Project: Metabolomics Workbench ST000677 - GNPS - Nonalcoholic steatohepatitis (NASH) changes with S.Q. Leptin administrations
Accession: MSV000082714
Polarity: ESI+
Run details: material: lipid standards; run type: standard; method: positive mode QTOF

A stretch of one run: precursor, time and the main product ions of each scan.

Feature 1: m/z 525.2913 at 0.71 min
M/Z	525.296	462.879	437.194	415.212	409.166	358.891	339.005	332.956	301.141	111.094
Height	100	3	4	9	7	3	2	3	17	90

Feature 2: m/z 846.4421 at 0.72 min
M/Z	846.442	432.238	415.210	281.140	119.086
Height	27	42	100	4	8

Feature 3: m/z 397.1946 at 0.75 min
M/Z	397.199	380.323	380.173	379.300	379.270	379.225	378.915	378.808	338.962	337.192	337.142	337.111	336.967	319.201	316.903	296.198	277.005	274.977	274.820	263.129	256.964	254.893	234.897	232.960	216.950	149.023	119.086	119.028
Height	100	3	5	7	5	5	5	3	10	8	7	4	5	5	4	6	6	6	3	7	16	4	5	4	15	4	22	9

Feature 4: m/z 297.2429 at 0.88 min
M/Z	297.241	281.047	280.163	279.221	206.090	205.087	150.026	149.023	122.030	121.029
Height	12	3	41	2	25	11	92	100	3	3

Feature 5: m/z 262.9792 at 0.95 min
M/Z	204.938	203.122	180.957	143.063	143.016	104.994	101.009	82.997
Height	24	40	23	7	91	100	65	46

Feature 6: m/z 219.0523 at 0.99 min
M/Z	203.148	203.134	159.033	158.996	158.008	148.109	141.007	119.088	99.976	98.975	56.968
Height	4	2	35	19	5	2	5	4	5	100	2

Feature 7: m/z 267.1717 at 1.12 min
M/Z	267.173	211.108	192.959	182.961	164.953	155.045	98.985	80.974	62.930
Height	67	31	7	3	75	25	100	4	2

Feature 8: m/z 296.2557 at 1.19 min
M/Z	296.257	279.159	205.086	149.023	121.028
Height	16	22	17	100	3

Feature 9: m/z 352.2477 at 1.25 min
M/Z	335.275	333.952	292.060	279.099	195.123	128.951	101.062	88.112	74.098
Height	14	11	2	8	4	8	3	5	100

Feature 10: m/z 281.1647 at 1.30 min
M/Z	281.163	207.109	207.091	206.089	205.083	161.004	158.993	151.029	150.027	149.024	122.030	121.030
Height	29	3	22	7	4	5	2	100	78	50	3	5

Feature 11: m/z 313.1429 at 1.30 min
M/Z	313.147	296.253	296.233	271.951	239.072	234.889	205.086	149.023	121.030	91.056	88.115	59.064
Height	46	4	3	4	7	5	37	100	7	76	2	3

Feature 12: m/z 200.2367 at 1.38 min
M/Z	200.237	159.031	158.996	140.002	98.976	71.954	57.073	54.988
Height	61	12	7	23	100	2	2	6

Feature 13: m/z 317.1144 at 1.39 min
M/Z	317.115	300.249	298.998	298.940	298.888	275.983	274.989	274.978	257.960	256.966	256.261	196.953	196.935	98.974	88.112	59.062
Height	100	1	1	2	2	2	2	3	6	54	3	2	5	4	5	1

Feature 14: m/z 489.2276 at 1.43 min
M/Z	489.226	444.983	444.933	430.883	429.219	429.020	428.961	428.887	426.958	426.872	409.366	392.337	383.155	369.170	368.877	368.838	343.964	322.880	295.193	293.099	249.110	211.097	129.056	128.951	121.068	119.048	105.069	59.059
Height	100	1	3	1	2	2	2	5	1	2	2	2	4	10	4	1	1	1	1	1	6	4	2	3	2	7	23	1

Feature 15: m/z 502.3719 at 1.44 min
M/Z	502.374	485.350	359.210	335.249	315.186	291.228	271.149	247.208	221.143	209.121	177.113	165.093	133.085	121.065	89.059	88.114
Height	100	47	15	1	2	6	1	4	2	2	2	3	3	2	2	1

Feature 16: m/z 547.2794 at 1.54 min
M/Z	547.279	530.376	404.234	292.234	133.085	119.085	59.063
Height	100	7	1	1	1	1	12

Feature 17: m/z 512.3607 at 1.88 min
M/Z	512.361	494.352	327.288	186.078	185.077	184.074	125.000	86.097
Height	100	4	1	9	14	29	1	1

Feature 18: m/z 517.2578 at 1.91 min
M/Z	517.258	500.352	481.097	472.956	458.291	457.297	457.280	457.171	457.139	456.933	438.824	412.867	397.185	397.157	383.183	374.938	352.954	328.296	327.294	301.146	292.920	279.128	239.082	133.064	131.005	119.085	119.051	105.069
Height	100	1	1	3	7	2	1	1	2	4	1	1	4	4	3	1	2	3	1	5	1	2	2	3	2	27	2	1

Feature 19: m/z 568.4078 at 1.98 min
M/Z	568.408	510.355	492.342	184.073	104.108
Height	14	100	7	12	2

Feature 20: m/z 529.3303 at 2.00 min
M/Z	529.327	527.664	499.791	493.337	492.345	492.279	490.784	489.224	445.201	433.272	376.022	327.286	316.948	296.061	240.097	203.044	184.074	162.946	104.108	86.099
Height	100	1	5	1	12	2	1	1	3	1	1	3	1	1	1	1	1	1	7	1

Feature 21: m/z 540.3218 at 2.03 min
M/Z	540.317	538.622	532.331	523.443	523.423	523.399	492.315	492.276	489.244	473.268	473.253	433.193	405.184	377.175	283.043	282.054	262.127	262.115	262.097	262.078	261.114	203.008	184.074	162.946	104.107
Height	100	1	15	1	1	2	1	2	2	5	1	2	1	1	2	1	1	2	2	7	4	5	2	2	13

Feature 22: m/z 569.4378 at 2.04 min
M/Z	511.358	510.353	493.346	185.076	184.073
Height	100	15	6	2	9

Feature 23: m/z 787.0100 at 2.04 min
M/Z	787.010	533.339	532.335	473.261
Height	24	5	100	20

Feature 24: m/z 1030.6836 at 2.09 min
M/Z	1030.688	1020.702	1019.699	532.335	510.356	492.353	473.265
Height	100	8	64	11	13	2	2

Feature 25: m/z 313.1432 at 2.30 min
M/Z	313.147	296.197	295.190	239.067	205.089	149.022	91.055	65.043	59.064
Height	52	3	4	7	32	100	90	3	2

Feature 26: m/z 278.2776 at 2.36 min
M/Z	261.242	261.136	243.118	237.085	218.068	218.031	205.086	158.995	158.012	151.076	149.023	115.076	98.976
Height	10	4	6	3	15	9	34	3	100	3	84	2	42

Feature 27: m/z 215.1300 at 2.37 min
M/Z	215.127	198.109	197.161	197.115	196.950	180.060	174.001	173.129	173.103	173.091	172.944	155.104	155.004	154.978	131.962	131.081	123.079	114.092	113.950	112.922	109.102	102.095	98.978	97.063	89.034	69.962	59.063	54.941
Height	100	2	4	5	14	2	7	34	2	3	11	6	5	47	19	26	6	5	54	4	6	3	3	3	9	3	4	5

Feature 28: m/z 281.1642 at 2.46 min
M/Z	281.166	207.092	206.087	205.085	151.028	150.026	149.023	123.034	122.032	121.027
Height	29	19	8	4	100	87	58	3	3	4

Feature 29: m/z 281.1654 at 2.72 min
M/Z	281.167	207.091	206.089	205.084	151.028	150.026	149.023	123.034	122.032	121.029
Height	23	15	7	3	100	69	50	2	3	3

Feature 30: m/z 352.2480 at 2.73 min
M/Z	352.248	335.260	291.955	279.091	149.021	88.112	74.098	59.062
Height	66	2	2	5	2	5	100	3

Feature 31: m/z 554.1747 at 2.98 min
M/Z	554.178	537.152	519.140	445.124	429.094	371.101	355.070	341.019	297.080	281.051	266.999	223.064	207.030
Height	32	12	6	3	2	100	67	4	7	19	15	24	8

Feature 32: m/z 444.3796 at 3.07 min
M/Z	444.379	427.376	427.302	386.318	324.225	310.217	301.139	185.118	88.111	59.063
Height	100	7	1	1	1	3	3	3	1	32

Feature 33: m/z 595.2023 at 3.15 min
M/Z	595.207	578.123	577.198	559.268	559.006	550.937	535.267	535.172	535.117	534.948	533.202	532.966	532.935	532.893	488.050	474.910	472.868	441.267	441.243	367.287	326.967	317.161	317.117	316.200	301.144	256.963	128.954	59.064
Height	100	4	6	11	3	3	29	8	6	4	16	5	6	3	7	8	5	3	3	6	3	4	71	3	3	6	3	16

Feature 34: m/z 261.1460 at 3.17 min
M/Z	244.161	244.154	244.132	243.156	243.115	226.152	220.055	201.077	201.064	201.027	200.061	200.025	178.064	160.037	160.002	159.031	158.996	152.125	152.107	141.005	140.002	127.067	116.977	99.980	98.976	88.114	59.065	54.989
Height	4	4	5	8	2	11	3	5	16	7	3	5	5	22	27	28	9	2	2	10	34	4	6	25	100	3	7	3

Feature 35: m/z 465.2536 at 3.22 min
M/Z	465.249	448.131	447.299	430.286	430.259	430.104	405.315	405.227	403.273	391.211	383.257	375.209	344.015	342.023	301.141	213.011	213.000	210.994	186.997	120.966	104.994	59.062
Height	100	1	1	2	5	5	1	11	2	21	5	4	2	3	15	3	2	1	1	2	1	1

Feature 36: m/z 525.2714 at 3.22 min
M/Z	525.272	465.247	391.213	213.006
Height	44	100	18	4

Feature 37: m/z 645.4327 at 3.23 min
M/Z	645.432	367.281	301.140
Height	20	12	100

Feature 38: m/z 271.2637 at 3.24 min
M/Z	271.265	254.258	253.213	253.187	229.200	229.152	229.105	187.138	177.161	128.031	127.091	123.081	121.109	102.096	71.087	69.072	57.070
Height	100	3	9	2	6	2	5	4	7	1	3	3	1	1	9	4	4

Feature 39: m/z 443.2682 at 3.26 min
M/Z	443.265	383.243	327.220	309.209
Height	100	15	3	92

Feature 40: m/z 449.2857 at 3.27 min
M/Z	449.281	389.262	375.224	367.281	315.224	104.992	59.062
Height	46	24	2	100	8	8	32

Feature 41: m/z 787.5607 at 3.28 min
M/Z	787.553	727.538	695.507	653.500	635.495	443.268	401.251	383.245	309.211
Height	100	30	2	7	4	70	2	6	14

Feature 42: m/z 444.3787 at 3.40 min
M/Z	444.377	427.399	427.375	427.330	427.309	409.263	384.246	324.235	323.225	315.250	310.214	309.210	302.142	301.139	297.245	185.119	139.107	102.126	88.112	59.063
Height	100	1	17	2	1	1	3	4	1	4	13	5	2	2	1	8	1	1	3	29

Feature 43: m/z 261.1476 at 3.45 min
M/Z	244.165	201.060	200.062	160.035	159.998	159.031	159.011	158.995	141.007	140.958	139.996	124.110	99.979	98.975	54.986
Height	6	26	5	58	47	37	21	23	31	18	17	8	44	100	3

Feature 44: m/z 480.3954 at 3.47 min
M/Z	480.391	463.409	463.386	463.131	462.246	373.095	371.110	281.043	268.990	223.064	207.028	174.124	167.993	149.021	90.120	89.116	88.113
Height	100	4	5	2	13	2	2	6	4	5	3	1	18	1	6	23	69

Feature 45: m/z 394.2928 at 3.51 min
M/Z	394.297	377.349	377.332	377.317	377.274	377.234	359.208	335.132	316.922	282.168	281.165	195.128	170.042	169.043	168.038	167.039	152.032	151.029	150.026	149.023	122.034	116.145	114.139	89.060	88.113	71.088	59.063	57.071
Height	100	2	4	2	4	2	2	2	3	5	5	3	4	8	8	2	13	44	41	34	2	9	2	2	1	2	2	3

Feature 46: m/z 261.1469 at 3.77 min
M/Z	246.157	244.138	244.120	226.142	220.101	201.119	201.064	201.024	200.071	200.057	200.021	162.094	160.036	159.998	159.030	158.996	157.018	142.033	141.035	141.003	140.002	139.005	128.955	99.979	98.976	96.959	59.062	54.989
Height	3	6	5	10	10	6	20	19	3	6	6	5	27	22	29	22	5	4	5	29	30	6	4	27	100	3	3	5

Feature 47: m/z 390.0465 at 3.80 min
M/Z	390.047	372.326	355.223	349.058	329.959	288.937	267.007	264.020	149.023	129.056	102.134
Height	36	24	35	82	100	10	20	10	30	35	12

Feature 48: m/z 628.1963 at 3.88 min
M/Z	628.194	611.167	593.159	445.120	429.088	371.101	355.069	341.018	297.082	281.051	266.999	241.075	223.063	207.032
Height	83	6	8	28	14	100	85	15	7	16	16	3	23	5

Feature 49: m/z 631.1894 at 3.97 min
M/Z	631.191	614.167	596.153	448.120	447.118	446.120	432.085	431.090	374.101	373.100	372.102	371.100	358.067	357.068	356.071	355.070	344.014	343.015	342.021	283.050	282.052	281.049	268.997	267.996	266.999	225.060	224.064	223.063
Height	100	7	10	16	9	6	8	4	37	35	30	13	31	32	25	12	6	6	5	5	6	4	6	4	5	7	8	10

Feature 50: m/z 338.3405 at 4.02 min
M/Z	338.342	321.316	303.310	280.092	279.156	279.097	256.959	256.264	226.219	205.087	149.127	149.023	135.119	114.094	111.114	101.061	97.102	60.083	60.065	59.063
Height	100	11	5	5	5	3	2	10	3	3	2	5	2	2	2	2	2	16	13	76

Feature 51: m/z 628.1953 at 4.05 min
M/Z	628.193	611.164	593.159	593.137	445.119	429.090	389.112	371.100	355.071	341.018	297.081	281.051	266.999	241.074	223.062	207.029	149.043	73.049
Height	86	6	5	4	26	13	3	100	81	16	8	18	16	2	25	5	4	3
